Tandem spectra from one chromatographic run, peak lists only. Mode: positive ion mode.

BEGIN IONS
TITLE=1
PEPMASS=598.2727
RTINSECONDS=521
164.0664 16
164.1129 14
173.1172 23
182.1228 18
191.1299 15
210.1361 31
308.2471 249
308.7496 137
309.2503 14
310.2530 14
311.2566 999
312.2589 197
313.2640 19
345.2385 20
396.1892 23
398.1967 15
452.3833 41
452.7442 22
452.8846 16
453.3782 12
553.2722 18
598.2722 72
END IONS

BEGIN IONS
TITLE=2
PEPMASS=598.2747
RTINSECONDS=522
169.1242 43
209.1024 37
307.2406 41
308.2502 60
309.2484 39
311.2566 999
312.2612 66
313.2595 47
322.2347 37
396.1908 169
397.1947 67
398.1856 85
451.7544 45
457.8943 37
503.2435 70
521.2582 38
522.2489 37
535.2731 38
553.2768 81
561.7791 45
596.3914 52
598.2670 405
END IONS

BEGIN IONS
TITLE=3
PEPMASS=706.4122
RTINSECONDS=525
116.0370 55
140.1092 93
157.0394 58
158.1187 56
162.1293 55
165.1312 57
282.1766 44
309.1959 40
333.2089 75
341.1856 46
362.2281 68
363.1371 54
374.2013 86
396.1917 775
396.2436 56
397.1963 224
398.1906 309
399.1912 133
703.3766 67
703.4222 42
704.3860 207
706.4055 999
END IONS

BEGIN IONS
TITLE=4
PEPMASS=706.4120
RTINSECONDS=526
140.1051 46
149.0961 47
150.1362 56
158.1157 72
184.0825 57
322.1566 56
326.1808 54
333.2027 69
334.1207 48
341.1832 84
342.1817 64
355.2799 50
388.2428 46
396.1920 319
397.1976 193
398.1894 217
399.1954 100
592.3015 49
703.3568 72
704.3958 177
704.4558 56
706.4035 999
END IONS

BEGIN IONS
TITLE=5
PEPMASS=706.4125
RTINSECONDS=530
140.1056 94
158.1205 80
195.0964 49
197.1423 61
247.1238 55
284.1619 51
333.2040 114
334.2041 49
356.1984 64
374.2167 101
378.1779 59
388.2484 135
389.2444 115
396.1948 511
396.2880 71
397.1941 166
398.1918 184
483.0497 53
545.3461 78
613.5754 51
704.3920 110
706.4067 999
END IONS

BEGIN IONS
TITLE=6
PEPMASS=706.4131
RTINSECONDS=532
140.1077 62
220.0168 66
326.1769 87
334.2121 69
341.1801 98
341.2864 72
343.2271 85
347.2273 62
353.1884 69
374.2061 62
388.2478 83
389.2449 89
396.1916 785
396.2847 71
397.1962 233
398.1882 182
399.1935 72
401.1477 64
407.1790 87
703.3984 64
704.3746 189
706.4052 999
END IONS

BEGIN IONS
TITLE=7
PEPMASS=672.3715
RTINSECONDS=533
162.0879 52
219.1032 46
233.1126 60
313.1755 49
331.1876 372
332.1909 151
333.2001 46
337.2700 41
347.2433 42
359.1421 45
364.1649 137
366.1605 54
367.1488 53
374.2975 44
396.2776 46
475.2653 49
533.2653 199
534.2605 63
535.2643 121
560.2635 81
670.3439 55
672.3630 999
END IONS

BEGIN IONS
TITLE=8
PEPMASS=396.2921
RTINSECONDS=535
134.0618 56
193.0835 56
195.1275 48
198.0507 49
226.0371 72
241.1326 51
313.1986 51
339.0929 58
354.2651 46
355.2835 47
359.1388 40
394.2726 57
394.3073 32
396.2874 999
END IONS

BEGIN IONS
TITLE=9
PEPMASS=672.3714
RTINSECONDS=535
95.0838 61
207.1483 50
249.1128 60
331.1870 340
332.1932 64
333.2014 87
335.3422 48
342.1946 60
357.1518 66
359.1509 73
364.1649 118
379.1555 49
396.1842 50
533.2667 79
534.2733 70
535.2629 73
536.2593 54
554.3086 48
670.3466 78
670.4108 57
670.4743 48
672.3631 999
END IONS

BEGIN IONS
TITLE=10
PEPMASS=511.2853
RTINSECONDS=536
105.0662 83
123.0799 53
183.2171 85
265.1000 104
283.2608 57
341.1791 74
342.2497 57
344.6674 97
413.2679 133
420.6541 87
475.2982 176
508.4336 62
509.2540 60
509.3161 73
511.2799 999
END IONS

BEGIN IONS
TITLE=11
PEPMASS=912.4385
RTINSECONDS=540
172.0303 80
279.0897 75
345.1462 92
377.1708 130
476.1644 74
539.2159 108
553.2286 89
649.3223 91
693.3124 163
694.3203 94
757.2739 98
780.3109 83
813.3307 82
827.3448 98
863.3889 97
864.3868 85
877.3993 83
881.3995 83
894.4134 175
895.4242 132
896.4182 81
912.4261 999
END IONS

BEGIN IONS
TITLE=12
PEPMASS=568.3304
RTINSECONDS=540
132.1000 32
139.9131 31
201.0340 43
217.0740 44
256.2667 50
266.1527 21
275.1161 21
291.2002 22
306.1303 24
311.2549 34
317.1852 54
319.2118 21
336.2092 32
341.1778 70
403.7567 31
420.2054 36
428.3094 28
449.2842 72
450.2912 22
456.1905 26
566.3851 29
568.3228 999
END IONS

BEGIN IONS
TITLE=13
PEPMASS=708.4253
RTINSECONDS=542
108.0801 41
109.1018 41
236.1248 48
259.1497 44
333.2025 84
335.2162 67
374.2103 129
378.1806 86
392.2238 42
396.1905 577
397.1921 179
398.1869 280
399.1875 120
399.2515 45
454.7284 44
608.3338 86
610.3481 77
703.4039 44
704.3715 46
705.3723 58
706.4042 684
708.4160 999
END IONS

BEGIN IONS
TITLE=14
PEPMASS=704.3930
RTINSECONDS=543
140.1049 47
172.1348 54
333.2002 133
357.1961 49
360.2119 64
370.2700 49
374.2155 61
374.2991 63
383.2634 50
392.2335 51
396.1889 999
397.1933 201
398.1870 353
512.2499 48
610.3610 55
618.3172 53
666.4063 57
688.3649 64
701.5370 83
702.3513 59
702.3893 77
704.3948 131
END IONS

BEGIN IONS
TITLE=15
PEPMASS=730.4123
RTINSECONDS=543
176.1028 51
213.1275 72
289.2080 62
357.2020 167
358.2266 52
359.2299 105
362.2282 67
374.2044 82
374.3124 94
396.1935 686
397.1952 217
398.1900 203
399.1920 52
400.1965 63
429.2468 73
493.2832 64
519.2699 68
523.2704 58
657.3843 73
703.3311 53
727.4169 73
730.4035 999
END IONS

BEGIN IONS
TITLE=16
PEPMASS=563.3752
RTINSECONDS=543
121.0660 178
164.0727 999
165.0798 301
165.1287 203
175.1281 243
195.1443 129
204.1509 191
233.1801 181
234.1428 188
310.2362 132
311.2621 138
315.1872 212
318.1348 166
427.3089 615
428.3220 117
449.2809 178
483.3572 157
546.3505 338
546.4081 172
547.3491 230
561.3133 181
561.4205 212
END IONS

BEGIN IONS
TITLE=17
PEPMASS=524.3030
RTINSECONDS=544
133.1011 56
135.1243 68
144.0509 80
160.0726 56
173.0455 55
195.1183 103
217.0723 63
231.0866 101
261.0938 99
281.1645 80
293.2044 52
389.2459 61
402.2920 80
405.2594 90
412.1645 51
467.3087 82
521.3317 131
522.3181 107
524.2968 999
END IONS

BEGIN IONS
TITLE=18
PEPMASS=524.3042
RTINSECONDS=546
110.1076 33
115.0361 71
119.0882 21
133.1019 28
149.0439 35
173.0445 41
186.0710 32
209.0491 23
231.0844 22
252.1069 32
290.1069 29
291.0903 23
293.1381 25
412.1724 21
520.3086 29
521.3231 125
522.2841 21
522.3297 31
524.2971 999
END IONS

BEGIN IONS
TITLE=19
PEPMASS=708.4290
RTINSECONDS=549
140.1049 57
236.1297 29
312.1789 28
335.2157 58
336.2230 48
358.1956 29
374.2174 56
378.1813 47
396.1916 881
397.1990 160
398.1898 183
399.1903 53
420.2346 28
582.3232 48
594.3130 62
608.3349 42
610.3429 29
620.3171 30
705.3905 47
705.4933 32
706.4006 88
708.4187 999
END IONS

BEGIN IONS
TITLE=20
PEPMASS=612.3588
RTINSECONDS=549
131.0843 411
133.0849 524
142.0765 459
211.0769 475
235.1071 322
249.1153 435
273.1575 322
280.2349 516
288.0916 395
305.1906 492
311.1537 475
311.1958 532
325.2703 379
354.2755 532
356.2029 355
357.9487 459
493.3160 492
563.3590 459
567.2856 999
610.3406 846
610.3782 709
610.4166 612
END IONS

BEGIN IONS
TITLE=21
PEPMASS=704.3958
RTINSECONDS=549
140.1062 184
159.1148 107
278.1281 113
310.1621 105
311.1466 169
344.1842 126
352.2485 146
396.1889 999
398.1871 182
420.2298 100
482.2332 98
512.2388 135
540.2337 128
576.3099 109
577.3103 111
578.2958 128
660.3474 128
701.3568 116
701.5393 124
702.2817 124
702.3843 239
704.3921 621
END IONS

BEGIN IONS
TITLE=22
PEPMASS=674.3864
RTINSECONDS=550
140.1077 128
145.1102 57
158.1190 80
161.0927 59
162.0925 83
217.1500 64
220.1083 57
319.2390 59
331.1825 71
333.2054 456
334.2026 123
335.2147 78
364.1622 189
369.3003 94
373.2623 81
396.1898 57
516.3340 58
535.2816 71
537.2751 96
615.4116 56
672.3683 130
674.3785 999
END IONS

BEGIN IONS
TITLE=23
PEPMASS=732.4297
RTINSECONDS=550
121.1020 247
189.1136 236
259.1659 318
323.2848 221
340.1594 217
359.2166 569
369.3005 206
380.1569 273
396.1911 999
397.1959 314
407.2434 187
458.3151 254
478.2627 213
515.2952 224
519.2538 640
520.2560 191
535.2892 715
634.3638 217
674.3625 292
720.9610 213
729.3665 258
730.3947 382
END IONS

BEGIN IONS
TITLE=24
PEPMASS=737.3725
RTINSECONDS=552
353.2569 38
383.1430 30
396.1909 101
397.1938 52
398.1883 72
436.7129 39
519.2626 39
521.2487 42
535.2903 549
536.2916 207
537.2866 177
538.2908 78
598.2436 42
700.3837 42
719.3442 37
721.3510 38
733.4153 39
734.4191 104
735.3514 112
735.4055 82
735.4818 52
737.3670 999
END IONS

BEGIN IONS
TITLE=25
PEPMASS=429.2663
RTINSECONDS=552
105.0764 54
147.1151 70
172.0144 32
189.0945 50
199.1537 37
267.1591 32
285.1569 48
301.1356 75
304.2982 48
375.2157 50
411.3292 53
426.3272 36
427.2463 342
429.2626 999
END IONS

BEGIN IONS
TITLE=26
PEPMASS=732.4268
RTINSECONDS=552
275.1509 131
325.1608 91
347.1829 106
374.2081 93
383.1528 84
396.1892 743
397.1824 163
398.1874 113
403.2791 125
405.2010 111
408.2493 115
429.2634 131
443.2350 90
479.2260 107
482.8658 109
519.2530 235
535.2906 999
536.2881 100
729.3495 168
729.3996 129
730.5342 118
732.4230 863
END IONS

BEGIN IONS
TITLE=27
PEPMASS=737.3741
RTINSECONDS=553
294.1908 23
353.2602 25
360.2285 33
396.1879 91
397.1967 29
398.1911 69
399.1943 35
461.2486 51
517.2943 23
518.2804 24
519.2518 58
535.2896 661
536.2925 183
537.2869 268
537.3481 29
538.2901 61
733.4225 29
734.4229 63
735.3517 60
735.4160 69
735.4481 65
737.3646 999
END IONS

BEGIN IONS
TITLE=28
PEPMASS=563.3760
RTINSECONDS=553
121.0661 82
122.0669 57
164.0699 999
165.0719 55
165.0885 132
173.0427 60
233.1898 78
277.2266 57
315.1819 362
316.1837 101
327.1620 62
427.3058 558
428.3040 192
434.2198 92
449.2916 110
456.1919 75
546.3410 250
547.3480 312
548.3494 102
560.3517 52
561.3484 79
563.3718 171
END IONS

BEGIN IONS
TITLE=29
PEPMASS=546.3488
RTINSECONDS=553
120.0456 131
121.0671 248
140.1055 377
149.0967 180
164.0701 999
165.0728 258
179.1562 92
233.1903 103
293.1772 289
294.1891 193
295.1842 113
306.2057 139
311.1914 409
312.1941 128
315.1816 759
316.1824 216
329.1993 147
330.2073 92
427.3051 362
428.3118 130
543.3695 111
544.2504 84
END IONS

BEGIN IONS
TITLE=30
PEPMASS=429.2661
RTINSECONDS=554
165.1618 27
280.1248 41
281.2126 40
315.1209 32
317.1349 32
336.3269 32
387.2525 30
396.3899 58
411.3186 60
426.2916 46
427.2466 438
429.2605 999
END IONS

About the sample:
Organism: Cyanobacteria
Mass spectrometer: maXis
Study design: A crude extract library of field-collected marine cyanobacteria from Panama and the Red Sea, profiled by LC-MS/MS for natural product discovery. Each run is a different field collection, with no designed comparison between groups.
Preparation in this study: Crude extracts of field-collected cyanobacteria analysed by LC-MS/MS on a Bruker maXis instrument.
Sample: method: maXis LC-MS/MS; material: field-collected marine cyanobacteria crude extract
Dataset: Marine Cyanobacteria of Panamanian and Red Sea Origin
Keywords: cyanobacteria
